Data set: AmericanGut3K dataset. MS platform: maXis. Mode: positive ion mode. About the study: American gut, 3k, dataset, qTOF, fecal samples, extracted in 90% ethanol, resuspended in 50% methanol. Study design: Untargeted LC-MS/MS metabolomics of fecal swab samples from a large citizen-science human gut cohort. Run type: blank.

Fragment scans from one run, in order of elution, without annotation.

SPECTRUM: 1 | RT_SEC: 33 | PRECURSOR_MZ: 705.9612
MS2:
- 393.9652, 898
- 465.9487, 928
- 498.0120, 1048
- 562.9650, 1048
- 582.0114, 1227
- 602.0229, 2065
- 603.0238, 1348
- 643.9257, 1078
- 644.0054, 10000
- 645.0172, 1138

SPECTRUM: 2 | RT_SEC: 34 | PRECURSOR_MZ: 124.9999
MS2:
- 84.0484, 284
- 84.9590, 10000
- 102.9712, 508
- 120.9808, 433

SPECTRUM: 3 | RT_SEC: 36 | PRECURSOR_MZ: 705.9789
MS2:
- 228.9099, 769
- 287.9500, 912
- 591.7739, 940
- 602.0274, 2478
- 603.0266, 1510
- 610.7267, 741
- 619.9633, 826
- 644.0132, 10000
- 685.9542, 912
- 705.9825, 5298

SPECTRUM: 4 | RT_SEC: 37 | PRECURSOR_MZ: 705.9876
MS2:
- 84.0815, 629
- 277.9926, 587
- 435.9814, 629
- 535.4291, 566
- 602.0276, 2264
- 622.0433, 839
- 643.9485, 1321
- 644.0085, 10000
- 667.9943, 818
- 705.9819, 6855

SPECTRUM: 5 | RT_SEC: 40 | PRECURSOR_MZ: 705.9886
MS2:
- 188.0051, 704
- 348.9564, 645
- 433.8741, 704
- 453.9957, 674
- 520.1816, 939
- 602.0325, 1437
- 622.0361, 821
- 644.0087, 10000
- 645.0206, 880
- 705.9802, 5659

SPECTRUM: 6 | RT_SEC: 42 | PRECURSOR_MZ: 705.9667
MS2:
- 82.9442, 513
- 373.9699, 586
- 393.9672, 458
- 431.8628, 568
- 540.9939, 604
- 602.0270, 1721
- 644.0085, 10000
- 645.0179, 1007
- 689.9821, 476
- 705.9752, 4834

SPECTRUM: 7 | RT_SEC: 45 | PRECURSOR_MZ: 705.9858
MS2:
- 86.0949, 736
- 390.9585, 685
- 602.0102, 1802
- 603.0396, 787
- 617.9609, 990
- 637.9910, 736
- 644.0120, 10000
- 645.0201, 1015
- 654.5801, 863
- 705.9867, 5508

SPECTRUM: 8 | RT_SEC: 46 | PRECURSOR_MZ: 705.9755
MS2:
- 84.9097, 849
- 310.9192, 497
- 330.8849, 559
- 376.9680, 704
- 477.9948, 559
- 582.0009, 952
- 602.0197, 2236
- 630.7149, 476
- 644.0055, 10000
- 645.0070, 1863

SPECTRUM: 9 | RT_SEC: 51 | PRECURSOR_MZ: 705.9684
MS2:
- 84.9566, 901
- 193.0112, 732
- 291.9432, 817
- 332.9291, 845
- 435.9632, 732
- 602.0437, 1042
- 603.0565, 2141
- 644.0158, 10000
- 645.0173, 1831
- 705.9768, 8228

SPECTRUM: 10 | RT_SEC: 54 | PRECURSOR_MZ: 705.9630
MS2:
- 299.1555, 344
- 518.0168, 482
- 585.2562, 482
- 588.2688, 675
- 590.8669, 427
- 601.9935, 510
- 602.0284, 1185
- 643.9191, 358
- 644.0104, 10000
- 644.9998, 372

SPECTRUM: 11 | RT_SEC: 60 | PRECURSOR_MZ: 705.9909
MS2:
- 84.9547, 723
- 105.0316, 623
- 269.9974, 723
- 372.9140, 623
- 373.9659, 673
- 464.7633, 1022
- 601.6187, 673
- 602.0438, 1296
- 644.0079, 10000
- 682.4349, 1022

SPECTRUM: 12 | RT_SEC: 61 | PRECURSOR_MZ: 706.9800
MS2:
- 212.9110, 1272
- 247.9375, 1491
- 477.9937, 1359
- 491.7969, 1535
- 494.7869, 1228
- 595.7622, 1228
- 602.0176, 3289
- 603.0261, 1886
- 622.0419, 1272
- 644.0214, 10000

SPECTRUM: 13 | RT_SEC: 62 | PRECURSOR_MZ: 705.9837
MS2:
- 437.2338, 498
- 476.0145, 467
- 496.9269, 529
- 538.0255, 561
- 555.7396, 638
- 582.0258, 498
- 602.0335, 1184
- 644.0105, 10000
- 645.0115, 903
- 705.9865, 5049

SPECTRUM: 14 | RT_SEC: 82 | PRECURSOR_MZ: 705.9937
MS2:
- 117.0688, 990
- 175.0310, 819
- 222.9821, 853
- 267.9350, 853
- 485.9549, 887
- 582.0118, 1058
- 602.0099, 990
- 644.0124, 10000
- 645.0164, 4675
- 705.9919, 6621

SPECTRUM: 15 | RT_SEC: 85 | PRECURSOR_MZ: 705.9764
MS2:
- 83.0196, 871
- 170.9678, 792
- 288.9300, 792
- 340.6564, 844
- 603.0286, 1477
- 620.6984, 818
- 622.0227, 923
- 644.0123, 10000
- 644.9997, 1425
- 705.9798, 7178

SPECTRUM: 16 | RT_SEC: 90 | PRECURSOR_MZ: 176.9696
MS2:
- 88.0724, 4692
- 102.9751, 10000
- 106.9895, 4284
- 116.0024, 6121
- 119.0501, 6937
- 132.0024, 3672
- 149.0062, 3264
- 158.9643, 6736
- 168.0171, 4692

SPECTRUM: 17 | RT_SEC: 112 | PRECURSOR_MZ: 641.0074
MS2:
- 338.0698, 3000
- 416.9756, 2749
- 451.5414, 3501
- 467.8481, 3625
- 496.6892, 3000
- 517.9764, 3125
- 586.7222, 3501
- 602.0256, 8750
- 602.9921, 3250
- 641.0080, 10000

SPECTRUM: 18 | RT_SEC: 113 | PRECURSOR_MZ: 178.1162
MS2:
- 91.0515, 890
- 119.0465, 2201
- 123.0769, 388
- 128.9833, 405
- 135.9401, 388
- 136.9349, 421
- 152.9550, 631
- 154.9366, 356
- 154.9658, 356
- 178.1195, 10000

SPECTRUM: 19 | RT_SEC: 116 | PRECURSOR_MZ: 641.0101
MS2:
- 250.9169, 3880
- 372.9741, 5374
- 415.7893, 4181
- 426.1165, 4479
- 501.5388, 5822
- 545.8641, 5973
- 552.4272, 4181
- 582.0366, 3880
- 602.0228, 10000
- 603.0331, 6120

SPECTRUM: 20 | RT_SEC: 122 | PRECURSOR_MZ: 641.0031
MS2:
- 200.9368, 2971
- 311.0493, 3069
- 338.9461, 3169
- 340.8423, 2871
- 468.9473, 3169
- 475.8209, 3069
- 562.0155, 5547
- 601.9901, 3069
- 602.0242, 6533
- 640.9978, 10000

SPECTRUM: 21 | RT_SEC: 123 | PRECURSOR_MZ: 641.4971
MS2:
- 319.8829, 5083
- 368.8275, 4068
- 391.3153, 5083
- 455.9874, 4744
- 561.3130, 3728
- 569.7846, 5083
- 582.0153, 7457
- 600.6400, 3897
- 602.0151, 7119
- 641.5043, 10000

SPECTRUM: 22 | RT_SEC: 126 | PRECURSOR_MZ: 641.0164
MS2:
- 313.9585, 7274
- 328.0755, 5911
- 339.3828, 5227
- 414.9634, 6365
- 487.7759, 5911
- 540.1999, 6590
- 542.9985, 5911
- 582.0042, 10000
- 602.0118, 7728
- 603.0512, 7728

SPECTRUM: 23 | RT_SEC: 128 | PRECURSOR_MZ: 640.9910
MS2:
- 229.9169, 4819
- 250.8719, 4819
- 266.9267, 8568
- 288.0060, 4642
- 302.9245, 4819
- 310.9303, 6247
- 377.9116, 4819
- 582.0236, 10000
- 602.0375, 7321
- 637.9822, 5535

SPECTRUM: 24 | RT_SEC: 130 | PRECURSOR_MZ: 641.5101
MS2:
- 168.9742, 2288
- 206.9655, 1765
- 233.8737, 1896
- 297.9818, 1765
- 331.9467, 2615
- 333.6723, 2942
- 453.9767, 2091
- 602.0389, 10000
- 603.0212, 4771
- 638.0127, 1830

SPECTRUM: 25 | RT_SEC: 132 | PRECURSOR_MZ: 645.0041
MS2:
- 306.9714, 4334
- 340.2351, 4166
- 363.7550, 5834
- 392.8018, 4498
- 410.7795, 3667
- 422.8220, 3999
- 544.8289, 3667
- 602.0170, 9665
- 642.0140, 4833
- 645.0085, 10000

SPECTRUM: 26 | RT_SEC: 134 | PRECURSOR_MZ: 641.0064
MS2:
- 97.0250, 3555
- 222.9800, 2666
- 352.8390, 3000
- 367.9870, 3333
- 382.9231, 3110
- 413.1293, 3333
- 562.0138, 2778
- 565.1675, 2666
- 602.0244, 9888
- 641.0101, 10000

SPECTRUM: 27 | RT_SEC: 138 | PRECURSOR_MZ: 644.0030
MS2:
- 262.9408, 343
- 449.9072, 354
- 462.4586, 354
- 496.3417, 411
- 521.9969, 388
- 602.0208, 1154
- 637.9811, 446
- 641.0008, 2023
- 641.5032, 948
- 644.0059, 10000

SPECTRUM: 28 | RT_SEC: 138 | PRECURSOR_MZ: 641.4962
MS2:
- 255.9295, 2761
- 280.8177, 2190
- 293.9337, 2095
- 321.0458, 2666
- 395.9026, 2380
- 422.7741, 2380
- 549.9387, 3237
- 580.0615, 3809
- 602.0227, 10000
- 604.8970, 2285

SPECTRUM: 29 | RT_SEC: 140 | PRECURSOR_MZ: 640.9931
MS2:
- 122.0756, 3401
- 229.9111, 2166
- 310.9476, 2991
- 373.9565, 2268
- 409.9120, 2886
- 455.9950, 2371
- 474.9706, 2578
- 518.0098, 2371
- 602.0281, 10000
- 641.0024, 7114

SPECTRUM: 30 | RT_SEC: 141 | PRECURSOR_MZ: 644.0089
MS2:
- 378.9565, 465
- 388.9097, 465
- 476.9804, 515
- 512.9493, 581
- 552.9569, 449
- 565.4865, 548
- 602.0209, 2590
- 640.9998, 2260
- 641.5060, 897
- 644.0132, 10000

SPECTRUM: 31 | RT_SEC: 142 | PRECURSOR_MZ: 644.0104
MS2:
- 133.0447, 654
- 226.9842, 762
- 306.8564, 850
- 460.9975, 676
- 566.7126, 784
- 582.0070, 654
- 602.0103, 1503
- 641.0055, 2222
- 641.5012, 1002
- 644.0140, 10000

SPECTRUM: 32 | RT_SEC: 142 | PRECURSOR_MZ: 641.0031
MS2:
- 388.8069, 4465
- 427.9340, 5181
- 455.9767, 4644
- 460.9836, 4465
- 509.9702, 6069
- 546.2324, 5181
- 602.0266, 8750
- 603.0522, 10000
- 611.9424, 4644
- 622.0545, 5537

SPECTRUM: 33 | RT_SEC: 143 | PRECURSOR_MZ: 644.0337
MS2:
- 157.0499, 1282
- 191.9579, 1208
- 245.0758, 1062
- 446.3828, 1098
- 551.0679, 1098
- 578.8997, 1062
- 582.0107, 1098
- 602.0377, 2490
- 641.0084, 10000
- 641.5125, 4358

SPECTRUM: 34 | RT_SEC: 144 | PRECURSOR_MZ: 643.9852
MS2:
- 100.9728, 4860
- 274.9310, 3195
- 286.9288, 4724
- 305.9560, 3333
- 427.8210, 4444
- 482.8884, 3473
- 530.9410, 3056
- 602.0398, 4444
- 621.9823, 3333
- 640.9984, 10000

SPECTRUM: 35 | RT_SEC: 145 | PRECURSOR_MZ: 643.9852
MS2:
- 260.8891, 5325
- 313.0270, 5325
- 318.9146, 5646
- 368.9275, 6939
- 415.6996, 4841
- 569.8071, 4516
- 602.0273, 5809
- 617.9590, 5325
- 641.0001, 10000
- 641.5068, 9357

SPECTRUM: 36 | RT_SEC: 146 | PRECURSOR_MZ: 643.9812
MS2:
- 258.9215, 1874
- 383.2802, 1999
- 459.1957, 2312
- 510.9235, 2062
- 564.3573, 2375
- 598.9930, 1874
- 602.0283, 10000
- 622.0460, 3000
- 640.9908, 8123
- 641.4993, 3375

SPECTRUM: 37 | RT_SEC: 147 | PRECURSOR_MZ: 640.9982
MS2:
- 224.0297, 5186
- 371.9633, 7592
- 375.0117, 6852
- 436.9868, 4444
- 437.9650, 4630
- 461.5250, 4630
- 535.7871, 5000
- 602.0237, 10000
- 622.0331, 4816
- 637.9667, 5000

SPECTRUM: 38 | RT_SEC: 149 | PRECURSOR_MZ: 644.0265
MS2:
- 127.9866, 3035
- 229.9219, 3372
- 333.9539, 3035
- 338.9534, 3484
- 403.3592, 3484
- 456.1651, 3484
- 582.0171, 4046
- 602.0255, 10000
- 640.9939, 3709
- 641.5053, 3484

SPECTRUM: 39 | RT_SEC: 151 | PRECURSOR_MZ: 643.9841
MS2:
- 152.0709, 2162
- 518.0004, 1860
- 532.8523, 1658
- 542.0273, 1710
- 602.0283, 4726
- 602.0618, 2564
- 641.0084, 10000
- 641.2202, 1357
- 641.4988, 2212
- 641.7567, 2212

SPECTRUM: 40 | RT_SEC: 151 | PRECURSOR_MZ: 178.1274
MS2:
- 91.0453, 2796
- 100.0739, 1828
- 119.0466, 10000
- 156.0983, 3656

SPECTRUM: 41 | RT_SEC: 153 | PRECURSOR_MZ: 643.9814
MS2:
- 218.1042, 2426
- 260.9393, 2330
- 261.8207, 2426
- 317.9957, 2911
- 518.0037, 2426
- 555.6039, 3300
- 601.9994, 3009
- 619.0067, 2911
- 641.0109, 10000
- 641.5114, 6600

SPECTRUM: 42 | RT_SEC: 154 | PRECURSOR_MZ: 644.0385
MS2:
- 212.9144, 2229
- 255.9352, 1592
- 276.9832, 2101
- 338.3736, 1528
- 355.9519, 1910
- 407.2415, 1719
- 550.8571, 1846
- 602.0228, 6750
- 641.0093, 10000
- 642.0076, 1783

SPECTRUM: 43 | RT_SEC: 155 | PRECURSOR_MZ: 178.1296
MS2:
- 91.0546, 10000
- 110.1243, 2858
- 117.9337, 1939
- 119.0508, 2755
- 120.0489, 2042
- 120.9778, 1939
- 138.0252, 4794
- 139.0305, 3265

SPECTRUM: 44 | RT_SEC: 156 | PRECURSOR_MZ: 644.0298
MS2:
- 210.9247, 1667
- 307.9899, 1778
- 380.9906, 1555
- 492.8704, 1501
- 509.1834, 1555
- 602.0277, 3001
- 602.0685, 1555
- 603.0227, 2167
- 641.0140, 10000
- 641.4987, 2000

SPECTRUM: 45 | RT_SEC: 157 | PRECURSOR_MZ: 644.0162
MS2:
- 318.9916, 769
- 323.1158, 824
- 539.9981, 879
- 582.0251, 1126
- 602.0048, 1868
- 604.0634, 934
- 611.8480, 742
- 641.0021, 1896
- 641.4954, 2966
- 644.0105, 10000

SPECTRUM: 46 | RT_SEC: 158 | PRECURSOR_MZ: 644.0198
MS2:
- 317.9945, 760
- 519.9908, 991
- 546.9573, 760
- 582.0189, 1152
- 602.0267, 829
- 603.0338, 853
- 632.0139, 737
- 641.0002, 2742
- 641.5059, 1589
- 644.0134, 10000

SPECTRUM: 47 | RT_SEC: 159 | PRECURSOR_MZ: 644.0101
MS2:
- 240.9085, 1119
- 292.9198, 1119
- 317.9949, 1152
- 336.8620, 1322
- 419.8512, 1119
- 507.3108, 1729
- 602.0317, 5220
- 641.0140, 3491
- 641.4993, 3457
- 644.0092, 10000

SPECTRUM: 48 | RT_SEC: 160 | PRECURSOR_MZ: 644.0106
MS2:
- 350.8684, 736
- 478.9363, 1066
- 582.0050, 1447
- 585.8002, 812
- 602.0253, 2183
- 622.0262, 1345
- 630.6166, 762
- 641.0068, 4214
- 641.4903, 762
- 644.0096, 10000

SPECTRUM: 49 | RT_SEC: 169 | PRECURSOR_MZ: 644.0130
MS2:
- 216.9462, 753
- 566.8190, 822
- 582.0459, 776
- 582.1216, 731
- 602.0256, 2123
- 641.0016, 1438
- 641.3340, 822
- 641.5117, 1735
- 642.0128, 913
- 644.0100, 10000

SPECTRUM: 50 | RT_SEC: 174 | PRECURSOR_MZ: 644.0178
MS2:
- 270.9164, 923
- 406.4631, 955
- 418.4931, 923
- 438.3653, 1051
- 549.9871, 955
- 602.0142, 2676
- 604.0134, 860
- 641.0067, 5542
- 642.5046, 923
- 644.0124, 10000

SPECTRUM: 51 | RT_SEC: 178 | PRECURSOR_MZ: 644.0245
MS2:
- 154.0777, 2223
- 166.9903, 1853
- 171.9503, 1482
- 289.9467, 1482
- 392.0464, 2655
- 546.6723, 2100
- 602.0286, 3149
- 640.9052, 1853
- 641.0012, 10000
- 641.5147, 2161

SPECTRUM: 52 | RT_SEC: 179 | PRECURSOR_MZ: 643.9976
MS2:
- 135.0037, 2345
- 230.0040, 2070
- 231.9628, 3520
- 435.1016, 2277
- 505.8219, 2277
- 515.9339, 2070
- 602.0359, 2483
- 606.8927, 2621
- 641.0045, 10000
- 641.4741, 2621

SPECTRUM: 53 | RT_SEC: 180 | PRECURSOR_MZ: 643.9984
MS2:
- 218.9613, 2182
- 285.0983, 2182
- 331.9374, 2456
- 367.0397, 2274
- 459.9240, 2456
- 511.7599, 2728
- 561.9779, 3545
- 602.0287, 2819
- 621.5820, 2365
- 641.0064, 10000

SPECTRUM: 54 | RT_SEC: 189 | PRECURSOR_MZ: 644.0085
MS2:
- 228.9083, 839
- 250.9559, 975
- 530.5901, 612
- 538.8331, 681
- 582.0133, 1021
- 603.9625, 839
- 622.3765, 612
- 640.9979, 1700
- 641.9960, 975
- 644.0090, 10000

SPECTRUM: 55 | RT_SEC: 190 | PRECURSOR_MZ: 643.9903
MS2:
- 125.0381, 2688
- 280.8589, 3012
- 282.0481, 2796
- 299.0173, 3440
- 324.8975, 2796
- 360.8593, 3227
- 539.0143, 3012
- 587.0353, 4300
- 602.0335, 8169
- 641.0139, 10000

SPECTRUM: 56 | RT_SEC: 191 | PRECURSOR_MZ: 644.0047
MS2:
- 150.0679, 850
- 157.1005, 900
- 500.4864, 1000
- 562.0300, 975
- 580.9905, 1250
- 602.0201, 2776
- 638.9830, 1000
- 641.0129, 2150
- 641.4834, 950
- 644.0043, 10000

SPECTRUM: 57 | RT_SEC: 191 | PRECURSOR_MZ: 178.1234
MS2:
- 97.9892, 1283
- 114.9713, 497
- 119.0466, 1990
- 128.9461, 576
- 142.0259, 759
- 154.9416, 576
- 159.0787, 628
- 172.9482, 1963
- 178.1206, 10000

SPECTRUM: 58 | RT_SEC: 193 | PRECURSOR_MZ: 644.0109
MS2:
- 270.9140, 544
- 322.0308, 507
- 405.3733, 676
- 414.0294, 563
- 585.0710, 600
- 596.9670, 582
- 600.2503, 544
- 641.0045, 3020
- 641.5118, 1351
- 644.0106, 10000

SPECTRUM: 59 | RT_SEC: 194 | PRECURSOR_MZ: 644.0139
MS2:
- 294.8716, 526
- 309.1059, 613
- 358.0019, 455
- 393.3480, 508
- 397.0999, 403
- 445.9423, 473
- 590.0701, 490
- 641.0074, 2294
- 641.5085, 753
- 644.0102, 10000

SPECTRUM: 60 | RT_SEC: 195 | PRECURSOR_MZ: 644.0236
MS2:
- 293.0344, 4422
- 317.3560, 5574
- 318.9485, 5769
- 362.9553, 5769
- 475.1306, 5191
- 523.0082, 4805
- 597.4741, 5574
- 623.0271, 6729
- 640.9992, 9809
- 641.4969, 10000

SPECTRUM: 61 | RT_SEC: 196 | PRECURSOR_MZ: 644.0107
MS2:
- 177.0188, 625
- 311.1442, 603
- 394.1203, 690
- 398.9305, 668
- 468.9039, 646
- 602.0300, 948
- 618.7806, 733
- 640.9943, 1487
- 641.4953, 754
- 644.0113, 10000

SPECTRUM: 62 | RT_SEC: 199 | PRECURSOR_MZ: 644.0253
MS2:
- 337.8919, 5453
- 370.9625, 7816
- 426.1592, 10000
- 535.8085, 6182
- 566.9716, 7636
- 572.5334, 6182
- 602.0083, 8362
- 634.0501, 5819
- 641.0029, 5999
- 642.0182, 5999

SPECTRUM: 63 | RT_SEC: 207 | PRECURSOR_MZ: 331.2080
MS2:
- 137.0052, 428
- 168.8605, 457
- 176.8971, 354
- 227.2041, 384
- 246.9713, 487
- 266.7052, 354
- 286.8896, 443
- 315.2066, 501
- 329.1928, 1741
- 331.2069, 10000

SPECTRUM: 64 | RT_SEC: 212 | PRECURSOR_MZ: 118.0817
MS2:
- 85.9452, 522
- 101.0333, 597
- 107.0238, 821
- 115.0494, 622
- 118.0838, 10000

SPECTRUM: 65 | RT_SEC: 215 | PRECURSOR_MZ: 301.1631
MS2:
- 124.9866, 866
- 168.9184, 810
- 187.0642, 810
- 194.9364, 922
- 199.1673, 950
- 204.9318, 1061
- 255.1538, 1229
- 276.9620, 1033
- 283.1743, 1676
- 301.1593, 10000

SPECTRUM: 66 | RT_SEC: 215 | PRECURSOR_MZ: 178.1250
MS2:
- 91.0505, 769
- 105.0663, 740
- 119.0405, 1036
- 132.0045, 828
- 136.9803, 592
- 154.9973, 799
- 160.0009, 651
- 178.1212, 10000

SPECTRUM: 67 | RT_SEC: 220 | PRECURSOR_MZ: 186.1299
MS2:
- 99.0589, 1147
- 143.9612, 726
- 145.1009, 1639
- 153.1325, 937
- 163.1125, 10000
- 163.1526, 703
- 177.0135, 750
- 180.9772, 773
- 181.1258, 3420
- 186.1261, 1241

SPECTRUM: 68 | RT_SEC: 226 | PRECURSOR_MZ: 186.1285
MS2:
- 75.0247, 3167
- 99.0593, 847
- 127.0927, 2883
- 145.1026, 3574
- 159.1422, 878
- 163.1119, 10000
- 163.9351, 2257
- 164.1137, 972
- 181.1283, 4607
- 186.1286, 1599

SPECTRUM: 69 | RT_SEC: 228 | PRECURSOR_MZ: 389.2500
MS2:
- 99.1137, 690
- 133.0812, 690
- 154.9930, 637
- 176.8882, 663
- 195.1223, 822
- 285.9430, 875
- 339.9744, 1141
- 356.9244, 743
- 358.9510, 663
- 389.2487, 10000

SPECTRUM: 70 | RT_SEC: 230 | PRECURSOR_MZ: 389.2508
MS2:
- 204.0265, 365
- 240.9078, 412
- 283.2528, 318
- 347.9613, 341
- 363.3091, 329
- 367.9957, 471
- 371.2149, 388
- 385.2266, 424
- 387.2330, 377
- 389.2503, 10000

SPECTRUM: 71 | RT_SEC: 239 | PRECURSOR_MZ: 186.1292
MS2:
- 75.0256, 1154
- 93.0356, 842
- 99.0594, 811
- 145.1022, 1514
- 162.0095, 811
- 163.1120, 10000
- 164.1140, 1482
- 181.1239, 5068
- 181.9517, 905
- 186.1302, 1279

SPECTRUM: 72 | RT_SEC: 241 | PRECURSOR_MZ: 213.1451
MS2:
- 90.0619, 1010
- 115.0690, 847
- 140.0358, 1108
- 143.9934, 749
- 145.9904, 782
- 146.9746, 1010
- 189.0365, 651
- 195.1156, 2183
- 196.1298, 1140
- 213.1461, 10000

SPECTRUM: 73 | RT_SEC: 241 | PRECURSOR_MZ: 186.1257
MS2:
- 75.0269, 1556
- 93.0348, 692
- 99.0625, 807
- 127.0875, 980
- 143.0957, 1355
- 145.0972, 5938
- 163.1136, 10000
- 165.0429, 750
- 177.0158, 1355
- 181.1236, 2391

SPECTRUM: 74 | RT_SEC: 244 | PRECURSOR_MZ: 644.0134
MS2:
- 86.0979, 887
- 250.0924, 792
- 322.9755, 792
- 341.2292, 887
- 367.9230, 815
- 381.0613, 1151
- 596.6818, 863
- 602.0233, 839
- 641.0016, 1583
- 644.0123, 10000

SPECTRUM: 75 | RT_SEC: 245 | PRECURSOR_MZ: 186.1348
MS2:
- 77.0043, 604
- 95.0845, 693
- 99.0602, 1588
- 125.0594, 671
- 127.0903, 2125
- 145.1016, 2954
- 146.1132, 783
- 163.1131, 10000
- 163.9418, 626
- 181.1188, 1566

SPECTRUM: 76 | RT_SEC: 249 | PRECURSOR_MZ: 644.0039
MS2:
- 254.9377, 1096
- 303.9591, 1027
- 304.9789, 1027
- 407.1617, 856
- 478.9742, 856
- 541.0104, 959
- 602.0266, 1986
- 630.3817, 822
- 640.9966, 1781
- 644.0097, 10000

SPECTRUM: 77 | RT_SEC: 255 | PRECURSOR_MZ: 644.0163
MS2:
- 156.9796, 859
- 394.3964, 888
- 435.0414, 1232
- 463.8074, 1003
- 541.5683, 888
- 599.0192, 859
- 601.9835, 1003
- 602.0236, 1146
- 641.0051, 1833
- 644.0073, 10000

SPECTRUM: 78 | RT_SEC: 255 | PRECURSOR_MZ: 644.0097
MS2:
- 260.9919, 580
- 349.0021, 719
- 372.3972, 696
- 384.9784, 626
- 425.0092, 649
- 427.1223, 765
- 449.9660, 603
- 602.0214, 928
- 640.9918, 1207
- 644.0065, 10000

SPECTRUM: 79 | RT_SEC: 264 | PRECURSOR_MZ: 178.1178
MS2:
- 91.0521, 846
- 94.0085, 671
- 119.0443, 1045
- 120.0516, 721
- 148.0800, 497
- 154.9371, 448
- 162.0856, 870
- 178.1198, 10000

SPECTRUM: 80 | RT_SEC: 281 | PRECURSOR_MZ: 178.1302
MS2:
- 76.9138, 1416
- 91.0516, 3009
- 119.0462, 10000
- 158.9392, 1858
- 159.0799, 2832
- 159.0987, 2035
- 160.0570, 2390
- 172.9452, 3274

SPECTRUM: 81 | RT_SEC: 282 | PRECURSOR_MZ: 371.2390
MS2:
- 121.1042, 977
- 177.1290, 1212
- 262.9702, 1212
- 289.0102, 1313
- 304.0523, 1010
- 308.3615, 1111
- 310.9934, 1212
- 347.9982, 1448
- 348.9994, 1718
- 371.2358, 10000

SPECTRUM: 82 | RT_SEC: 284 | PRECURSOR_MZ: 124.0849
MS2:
- 115.9647, 659
- 124.0837, 10000

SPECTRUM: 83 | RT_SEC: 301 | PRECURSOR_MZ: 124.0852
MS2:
- 84.0477, 703
- 99.9474, 773
- 106.0390, 398
- 107.0621, 937
- 118.0338, 421
- 122.0225, 468
- 124.0837, 10000

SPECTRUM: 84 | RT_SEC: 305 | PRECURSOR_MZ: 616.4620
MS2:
- 243.9399, 5723
- 245.9313, 10000
- 246.9180, 6924
- 247.9301, 5479
- 269.9374, 5239
- 290.9260, 7500
- 331.9478, 6011
- 393.9716, 7114
- 413.9731, 5386
- 540.0023, 5674

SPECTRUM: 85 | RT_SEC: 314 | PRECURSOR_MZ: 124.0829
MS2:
- 80.0483, 558
- 90.9388, 500
- 107.0610, 615
- 114.9632, 346
- 124.0848, 10000

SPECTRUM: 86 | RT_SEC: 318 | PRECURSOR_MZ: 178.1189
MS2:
- 104.0076, 701
- 116.9973, 753
- 119.0458, 1428
- 121.0289, 649
- 135.9258, 675
- 136.8395, 909
- 138.0945, 675
- 140.9948, 1247
- 149.0563, 1403
- 178.1214, 10000

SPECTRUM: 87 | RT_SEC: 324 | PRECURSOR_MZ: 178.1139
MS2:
- 91.0532, 4270
- 119.0486, 10000
- 140.9981, 2084
- 153.9360, 1979
- 159.0049, 2500
- 172.9509, 1875

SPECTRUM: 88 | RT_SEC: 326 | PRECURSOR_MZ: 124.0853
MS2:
- 80.0605, 468
- 83.0593, 768
- 107.0559, 718
- 113.9585, 334
- 124.0846, 10000

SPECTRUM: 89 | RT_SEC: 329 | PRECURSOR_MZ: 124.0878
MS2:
- 115.9615, 386
- 124.0859, 10000

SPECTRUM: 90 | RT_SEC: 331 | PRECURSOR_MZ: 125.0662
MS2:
- 84.9595, 10000

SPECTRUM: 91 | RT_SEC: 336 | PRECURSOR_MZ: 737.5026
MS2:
- 95.0786, 626
- 100.0824, 459
- 147.1095, 564
- 286.0876, 439
- 359.2040, 459
- 453.7217, 814
- 609.0160, 710
- 622.0055, 459
- 653.1412, 522
- 737.5073, 10000

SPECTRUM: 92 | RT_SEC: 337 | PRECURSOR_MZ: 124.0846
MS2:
- 80.0488, 408
- 90.9462, 472
- 106.0385, 493
- 124.0858, 10000

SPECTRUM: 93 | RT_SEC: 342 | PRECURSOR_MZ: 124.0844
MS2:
- 99.9454, 741
- 124.0854, 10000

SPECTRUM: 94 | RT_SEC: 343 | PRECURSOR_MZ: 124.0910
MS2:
- 78.0396, 10000
- 82.0108, 6876
- 84.0552, 5000

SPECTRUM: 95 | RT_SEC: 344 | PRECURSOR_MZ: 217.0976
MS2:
- 159.0059, 5668
- 161.0723, 10000
- 192.9409, 7669

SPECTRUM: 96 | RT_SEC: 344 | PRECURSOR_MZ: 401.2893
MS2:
- 115.9576, 1840
- 190.9404, 800
- 265.9559, 906
- 291.9986, 800
- 329.9582, 826
- 367.0056, 1254
- 376.9835, 933
- 377.9978, 1281
- 399.2922, 773
- 401.2851, 10000

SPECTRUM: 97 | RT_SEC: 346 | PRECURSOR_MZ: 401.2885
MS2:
- 115.9587, 1343
- 117.9592, 712
- 133.1004, 740
- 185.9503, 767
- 269.9647, 1014
- 283.1662, 685
- 376.9980, 685
- 379.0050, 959
- 399.2648, 2054
- 401.2859, 10000

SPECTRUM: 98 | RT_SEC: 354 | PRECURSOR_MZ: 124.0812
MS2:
- 99.9467, 490
- 124.0848, 10000

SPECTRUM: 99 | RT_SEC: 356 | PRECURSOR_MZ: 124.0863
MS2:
- 83.0582, 427
- 84.0437, 299
- 99.9498, 342
- 124.0842, 10000

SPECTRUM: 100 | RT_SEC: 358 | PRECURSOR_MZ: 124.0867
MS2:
- 82.0112, 512
- 83.0568, 512
- 124.0841, 10000

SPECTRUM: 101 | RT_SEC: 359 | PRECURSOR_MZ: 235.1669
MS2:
- 106.0349, 643
- 129.0574, 1228
- 148.0123, 848
- 158.0263, 760
- 202.0175, 731
- 207.0550, 673
- 207.0996, 702
- 212.9216, 760
- 213.2432, 555
- 235.1648, 10000

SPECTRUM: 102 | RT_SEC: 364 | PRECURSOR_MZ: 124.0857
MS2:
- 113.9632, 308
- 124.0851, 10000

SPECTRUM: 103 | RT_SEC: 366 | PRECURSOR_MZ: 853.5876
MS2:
- 175.0284, 684
- 232.1270, 1196
- 251.0342, 712
- 325.1119, 627
- 387.2008, 1025
- 525.1243, 1140
- 832.6046, 741
- 848.6263, 627
- 850.6522, 656
- 853.5911, 10000

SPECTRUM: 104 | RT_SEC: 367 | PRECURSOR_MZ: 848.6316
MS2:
- 113.9601, 2136
- 117.0907, 2136
- 326.0158, 2051
- 399.7422, 2820
- 442.9618, 2051
- 473.1953, 2649
- 678.2731, 2051
- 721.0204, 2393
- 730.0642, 2222
- 848.6370, 10000

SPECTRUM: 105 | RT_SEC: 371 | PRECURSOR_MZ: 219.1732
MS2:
- 87.0359, 826
- 159.0015, 642
- 178.9536, 887
- 194.9839, 795
- 199.1460, 551
- 203.1459, 612
- 204.1485, 734
- 217.1101, 1132
- 219.1709, 10000

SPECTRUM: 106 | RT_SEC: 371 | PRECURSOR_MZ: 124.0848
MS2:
- 115.9644, 392
- 124.0847, 10000

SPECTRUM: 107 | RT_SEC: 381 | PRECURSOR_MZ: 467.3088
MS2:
- 81.0281, 1128
- 151.0062, 884
- 217.0452, 1158
- 266.1004, 1067
- 273.9951, 640
- 378.1925, 854
- 398.2709, 884
- 411.0724, 671
- 411.0960, 854
- 467.3096, 10000

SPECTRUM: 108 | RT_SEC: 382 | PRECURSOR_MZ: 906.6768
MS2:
- 99.0789, 2751
- 117.0907, 4954
- 233.1740, 2202
- 283.2541, 2844
- 349.2541, 2294
- 567.3082, 2294
- 634.4211, 3027
- 902.1045, 2294
- 904.5735, 3210
- 906.6827, 10000

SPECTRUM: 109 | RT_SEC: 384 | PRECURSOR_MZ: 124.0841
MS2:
- 123.0905, 1444
- 124.0362, 790
- 124.0859, 10000

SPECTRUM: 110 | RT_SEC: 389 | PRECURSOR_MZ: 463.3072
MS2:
- 115.9804, 822
- 166.0504, 1086
- 186.1147, 1283
- 272.0916, 822
- 295.0949, 1020
- 415.2418, 888
- 421.6516, 1283
- 428.3015, 921
- 443.0483, 822
- 463.3029, 10000

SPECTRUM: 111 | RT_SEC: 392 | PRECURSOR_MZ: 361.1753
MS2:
- 82.9439, 693
- 94.0556, 853
- 119.0130, 693
- 125.0290, 560
- 162.9970, 800
- 163.1097, 693
- 199.0726, 1067
- 311.2754, 560
- 317.1149, 667
- 361.1767, 10000

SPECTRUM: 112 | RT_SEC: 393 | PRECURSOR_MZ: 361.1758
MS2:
- 123.0625, 677
- 125.0993, 954
- 251.2322, 677
- 272.9073, 984
- 274.8118, 892
- 309.9140, 677
- 327.2701, 800
- 344.9843, 646
- 359.2574, 2092
- 361.1745, 10000

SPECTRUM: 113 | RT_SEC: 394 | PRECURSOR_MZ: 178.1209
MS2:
- 91.0519, 551
- 119.0464, 2703
- 148.0860, 787
- 178.1192, 10000

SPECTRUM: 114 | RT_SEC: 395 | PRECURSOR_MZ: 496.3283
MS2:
- 157.1050, 504
- 175.1306, 452
- 181.1277, 487
- 186.1253, 626
- 227.1497, 452
- 283.7940, 452
- 460.1934, 557
- 482.9758, 626
- 493.8225, 678
- 496.3325, 10000

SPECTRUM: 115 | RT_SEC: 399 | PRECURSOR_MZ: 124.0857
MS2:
- 83.0578, 1454
- 97.0209, 449
- 99.9463, 521
- 124.0839, 10000

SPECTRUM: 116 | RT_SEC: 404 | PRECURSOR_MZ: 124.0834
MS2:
- 83.0568, 271
- 124.0842, 10000

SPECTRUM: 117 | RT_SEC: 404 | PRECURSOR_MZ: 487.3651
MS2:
- 178.1136, 729
- 183.9752, 699
- 196.1052, 671
- 251.1289, 554
- 259.0227, 671
- 284.1550, 671
- 294.9956, 612
- 319.1304, 699
- 369.2848, 554
- 487.3596, 10000

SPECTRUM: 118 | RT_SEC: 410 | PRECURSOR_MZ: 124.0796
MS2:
- 107.0579, 10000
